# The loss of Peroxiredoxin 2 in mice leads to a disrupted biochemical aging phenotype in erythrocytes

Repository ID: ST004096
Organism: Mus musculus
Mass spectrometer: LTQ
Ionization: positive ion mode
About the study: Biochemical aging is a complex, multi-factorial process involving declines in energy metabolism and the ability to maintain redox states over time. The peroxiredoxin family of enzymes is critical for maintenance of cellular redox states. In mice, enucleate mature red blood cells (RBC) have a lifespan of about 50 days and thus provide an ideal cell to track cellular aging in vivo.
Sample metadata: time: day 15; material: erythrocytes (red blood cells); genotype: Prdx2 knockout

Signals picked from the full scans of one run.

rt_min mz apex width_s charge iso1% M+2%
3.56 415.1 6.1e4 2 - - -
3.56 593.9 5.9e4 3 - - -
3.56 375.3 5.5e4 3 - - -
3.56 315.0 4.9e4 2 - - -
3.56 316.0 4.8e4 2 1 20 -
3.56 449.6 4.8e4 4 1 28 -
3.56 418.2 3.5e4 3 - - -
3.56 416.1 3.3e4 2 - - -
3.56 608.1 2.8e4 2 - - -
3.56 226.0 2.6e4 8 - - -
3.56 283.1 2.3e4 5 - - -
3.56 605.7 2.2e4 2 1 61 -
3.56 459.9 2.2e4 3 - - -
3.56 428.2 2.1e4 3 - - -
3.56 564.1 2.0e4 2 - - -
3.56 602.7 1.9e4 2 - - -
3.56 452.2 1.3e4 2 - - -
3.56 468.0 1.2e4 5 - - -
3.56 462.0 1.1e4 2 - - -
3.57 596.8 6.8e4 2 1 54 -
3.57 445.0 6.3e4 3 - - -
3.57 610.6 5.8e4 2 1 32 -
3.57 424.1 5.5e4 3 - - -
3.57 425.2 4.4e4 3 - - -
3.57 578.0 3.2e4 2 - - -
3.57 591.2 3.0e4 3 1 33 -
3.57 301.1 2.5e4 4 - - -
3.57 444.1 1.9e4 3 - - -
3.57 398.4 1.6e4 2 - - -
3.57 310.0 1.6e4 6 - - -
3.57 516.9 1.1e4 2 - - -
3.57 400.3 1.1e4 4 - - -
3.57 134.2 6.7e4 4 - - -
3.57 465.0 3.3e4 2 1 30 -
3.57 592.9 3.1e4 4 - - -
3.57 427.2 2.8e4 4 - - -
3.57 591.6 2.7e4 4 - - -
3.57 303.0 1.5e4 4 - - -
3.57 413.6 1.5e4 3 - - -
3.57 454.9 1.1e4 3 - - -
3.57 565.9 1.1e4 2 - - -
3.58 464.0 4.2e4 4 - - -
3.58 329.9 3.5e4 3 - - -
3.58 311.0 2.8e4 6 - - -
3.58 311.9 2.5e4 3 - - -
3.58 289.1 2.2e4 5 - - -
3.58 413.0 2.2e4 4 - - -
3.58 410.4 1.9e4 7 - - -
3.58 140.2 1.8e4 3 - - -
3.58 329.1 1.7e4 11 - - -
3.58 363.4 1.7e4 4 - - -
3.58 330.8 1.6e4 5 - - -
3.58 291.0 1.6e4 4 - - -
3.58 340.2 1.5e4 3 - - -
3.58 306.7 1.4e4 4 - - -
3.58 265.1 1.4e4 10 - - -
3.58 407.2 1.3e4 4 - - -
3.58 696.4 1.3e4 2 - - -
3.59 357.2 5.2e4 3 1 16 -
3.59 810.7 2.3e4 4 - - -
3.59 297.0 2.2e4 7 - - -
3.59 357.7 2.2e4 3 - - -
3.59 298.0 2.0e4 5 - - -
3.59 281.2 2.0e4 4 - - -
3.59 307.3 1.4e4 4 - - -
3.59 364.2 4.7e4 3 - - -
3.59 710.4 1.4e4 1 - - -
3.59 308.1 1.2e4 14 - - -
3.60 126.2 4.7e4 2 - - -
3.60 141.2 2.3e4 6 - - -
3.60 409.8 2.0e4 6 - - -
3.60 113.2 1.1e4 5 - - -
3.61 411.3 5.1e4 3 1 41 -
3.61 369.3 1.2e4 12 - - -
3.62 300.1 2.0e4 2 - - -
3.62 257.0 2.0e4 3 - - -
3.62 258.1 1.3e4 5 - - -
3.62 288.1 1.1e4 9 - - -
3.62 344.2 1.7e4 2 - - -
3.62 345.2 1.4e4 2 - - -
3.63 343.1 4.1e4 2 - - -
3.64 252.1 1.4e4 7 - - -
3.64 408.7 1.8e4 5 - - -
3.64 377.0 1.7e4 3 - - -
3.65 378.0 3.8e4 2 - - -
3.65 383.2 1.6e4 3 - - -
3.66 464.0 5.7e4 2 1 18 -
3.66 379.1 4.9e4 2 - - -
3.66 740.3 1.3e4 2 1 49 -
3.66 386.3 6.0e4 2 1 23 -
3.66 370.4 1.3e4 5 - - -
3.67 145.1 2.7e4 10 - - -
3.67 162.1 2.0e4 39 - - -
3.67 385.3 1.4e4 6 - - -
3.67 268.1 1.3e4 15 - - -
3.67 302.0 1.3e4 3 - - -
3.68 608.0 1.9e4 2 - - -
3.68 411.7 4.6e4 11 - - -
3.68 453.5 1.3e4 6 - - -
3.69 238.1 1.5e4 4 - - -
